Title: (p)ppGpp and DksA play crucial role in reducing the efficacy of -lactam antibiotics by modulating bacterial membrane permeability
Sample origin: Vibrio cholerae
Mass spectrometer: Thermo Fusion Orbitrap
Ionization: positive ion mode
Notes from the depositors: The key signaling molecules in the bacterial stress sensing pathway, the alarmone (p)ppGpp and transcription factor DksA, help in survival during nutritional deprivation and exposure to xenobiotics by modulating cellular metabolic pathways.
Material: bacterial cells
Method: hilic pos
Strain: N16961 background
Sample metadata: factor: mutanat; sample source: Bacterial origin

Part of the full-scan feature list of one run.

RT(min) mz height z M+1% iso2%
19.78 286.785 5.4e3 - - -
19.81 427.378 1.8e4 - - -
19.81 462.361 1.6e4 - - -
19.81 569.364 1.2e4 - - -
19.81 97.076 7.1e3 - - -
19.81 270.829 6.3e3 - - -
19.81 215.125 5.7e3 - - -
19.84 372.830 6.2e3 - - -
19.84 538.163 5.4e3 - - -
19.87 181.170 7.1e4 1 12 -
19.87 532.412 1.1e4 - - -
19.87 483.291 9.7e3 - - -
19.87 137.107 6.0e3 - - -
19.90 237.233 2.1e4 - - -
19.90 169.076 9.3e3 - - -
19.90 323.299 8.1e3 - - -
19.90 426.694 7.9e3 - - -
19.90 708.512 6.2e3 - - -
19.93 701.410 2.8e4 1 54 -
19.93 174.160 2.0e4 - - -
19.93 223.217 1.7e4 - - -
19.93 314.788 7.0e3 - - -
19.93 276.832 5.9e3 - - -
19.93 292.793 5.6e3 - - -
19.95 663.454 8.0e4 1 49 11
19.95 195.186 7.6e4 1 14 -
19.95 721.507 7.3e4 1 55 13
19.95 515.413 4.5e4 1 30 -
19.95 139.123 3.3e4 - - -
19.95 288.290 2.7e4 1 23 -
19.95 244.792 2.1e4 - - -
19.95 209.201 1.5e4 - - -
19.95 537.395 1.1e4 - - -
19.95 442.655 6.0e3 - - -
19.98 274.274 2.8e4 - - -
19.98 167.154 2.2e4 - - -
19.98 153.139 2.1e4 - - -
19.98 573.466 1.9e4 - - -
19.98 168.862 1.5e4 - - -
19.98 350.764 1.0e4 - - -
19.98 388.720 7.2e3 - - -
19.98 282.279 6.5e3 - - -
19.98 612.182 6.4e3 - - -
19.98 448.619 6.2e3 - - -
19.98 476.601 6.1e3 - - -
20.01 560.471 1.0e4 - - -
20.01 114.066 5.7e3 - - -
20.01 374.744 5.4e3 - - -
20.04 96.928 1.2e4 - - -
20.04 460.626 7.5e3 - - -
20.04 500.627 5.4e3 - - -
20.07 178.873 3.8e4 - - -
20.07 684.203 2.2e4 1 65 43
20.07 384.696 1.5e4 - - -
20.07 111.092 1.2e4 - - -
20.07 398.673 1.1e4 - - -
20.07 408.723 6.4e3 - - -
20.07 558.585 5.5e3 - - -
20.07 334.790 5.4e3 - - -
20.10 242.795 2.9e4 - - -
20.10 202.180 2.9e4 - - -
20.10 324.741 1.7e4 - - -
20.10 263.249 7.0e3 - - -
20.10 366.725 6.8e3 - - -
20.10 484.653 5.4e3 - - -
20.10 294.790 5.2e3 - - -
20.13 458.629 1.0e4 - - -
20.13 252.805 9.1e3 - - -
20.13 600.520 8.8e3 - - -
20.13 474.603 8.0e3 - - -
20.13 286.777 6.4e3 - - -
20.13 308.772 6.2e3 - - -
20.16 378.681 9.6e3 - - -
20.16 195.123 9.5e3 - - -
20.16 380.707 6.1e3 - - -
20.16 274.827 5.4e3 - - -
20.16 204.226 5.4e3 - - -
20.19 758.222 2.5e4 1 71 49
20.19 628.551 1.0e4 1 51 -
20.19 562.627 7.0e3 - - -
20.22 221.111 2.6e4 - - -
20.22 326.738 1.7e4 - - -
20.22 163.123 1.6e4 - - -
20.22 306.774 1.3e4 - - -
20.22 386.694 8.3e3 - - -
20.22 412.321 6.3e3 - - -
20.22 112.051 5.4e3 - - -
20.25 400.671 1.5e4 - - -
20.25 144.138 1.4e4 - - -
20.25 656.583 1.1e4 1 51 -
20.25 364.733 7.8e3 - - -
20.25 698.255 6.9e3 - - -
20.25 649.481 6.8e3 - - -
20.25 368.722 6.6e3 - - -
20.25 677.512 6.2e3 - - -
20.28 304.300 1.2e4 - - -
20.28 833.241 8.1e3 - - -
20.28 465.144 7.3e3 - - -
20.28 394.353 5.6e3 - - -
20.31 94.930 6.5e4 - - -
20.31 234.917 3.1e4 - - -
20.31 72.081 2.2e4 - - -
20.31 473.265 2.1e4 - - -
20.31 568.539 7.1e3 - - -
20.31 570.536 6.5e3 - - -
20.31 101.096 5.7e3 - - -
20.34 246.790 7.5e3 - - -
20.34 244.264 5.8e3 - - -
20.34 546.653 5.4e3 - - -
20.37 302.751 1.8e4 - - -
20.37 219.174 8.2e3 - - -
20.37 235.190 5.8e3 - - -
20.37 318.843 5.5e3 - - -
20.40 226.821 1.7e4 - - -
20.40 328.736 7.6e3 - - -
20.40 360.709 6.4e3 - - -
20.40 538.163 5.4e3 - - -
20.40 230.248 5.2e3 - - -
20.43 258.279 2.2e4 1 22 -
20.43 320.722 1.1e4 - - -
20.43 269.814 8.1e3 - - -
20.43 532.562 6.5e3 - - -
20.46 376.684 1.4e4 - - -
20.46 382.699 1.3e4 - - -
20.46 172.153 7.4e3 - - -
20.46 249.196 6.3e3 - - -
20.49 473.265 4.6e4 - - -
20.49 453.168 1.9e4 - - -
20.49 300.753 1.7e4 - - -
20.49 402.668 9.1e3 - - -
20.49 284.780 6.8e3 - - -
20.49 834.240 6.6e3 - - -
20.49 534.559 6.3e3 - - -
20.49 362.715 5.6e3 - - -
20.52 228.818 1.5e4 - - -
20.52 268.238 1.4e4 - - -
20.52 558.585 6.0e3 - - -
20.55 318.725 2.3e4 - - -
20.55 374.686 1.0e4 - - -
20.55 502.244 5.6e3 - - -
20.58 334.112 2.1e4 - - -
20.58 392.658 1.0e4 - - -
20.58 684.614 8.2e3 - - -
20.61 247.181 2.3e4 - - -
20.61 832.240 1.1e4 - - -
20.61 304.748 9.7e3 - - -
20.61 227.212 8.5e3 - - -
20.64 254.223 3.0e4 - - -
20.64 203.081 7.1e3 - - -
20.64 351.330 5.6e3 - - -
20.64 480.281 5.2e3 - - -
20.66 316.727 1.8e4 - - -
20.66 450.616 6.8e3 - - -
20.66 101.096 5.5e3 - - -
20.69 343.746 7.2e3 - - -
20.69 627.493 6.3e3 - - -
20.72 240.207 2.3e4 - - -
20.72 213.196 1.6e4 - - -
20.75 209.201 7.1e3 - - -
20.75 157.170 6.8e3 - - -
20.75 512.577 5.6e3 - - -
20.75 327.772 5.2e3 - - -
20.78 83.086 5.5e3 - - -
20.81 390.660 8.0e3 - - -
20.81 372.319 7.3e3 - - -
20.81 75.055 5.3e3 - - -
20.87 130.159 8.3e4 1 9 -
20.87 226.191 5.0e4 1 15 -
20.87 221.138 5.9e3 - - -
20.87 496.603 5.6e3 - - -
20.87 282.279 5.5e3 - - -
20.93 185.165 1.9e4 - - -
20.93 212.118 9.2e3 - - -
20.96 182.190 1.6e4 - - -
20.99 206.154 9.9e3 - - -
20.99 510.580 5.6e3 - - -
21.02 212.176 2.2e4 - - -
21.02 390.729 6.4e3 - - -
21.08 403.111 5.6e3 - - -
21.14 155.154 1.1e4 - - -
21.14 663.435 6.0e3 - - -
21.17 703.422 6.9e3 - - -
21.20 376.260 1.4e4 - - -
21.20 232.144 6.9e3 - - -
21.20 246.160 6.5e3 - - -
21.23 235.190 5.4e3 - - -
21.23 226.159 5.2e3 - - -
21.26 94.930 4.8e4 - - -
21.26 226.180 6.1e3 - - -
21.29 230.810 5.7e3 - - -
21.29 357.240 5.3e3 - - -
21.32 606.465 8.0e3 - - -
21.32 192.175 6.4e3 - - -
21.32 372.758 5.5e3 - - -
21.34 215.223 1.2e4 - - -
21.34 112.076 6.2e3 - - -
21.34 464.661 5.8e3 - - -
21.34 390.729 5.7e3 - - -
21.37 631.487 6.4e3 - - -
21.37 564.338 5.8e3 - - -
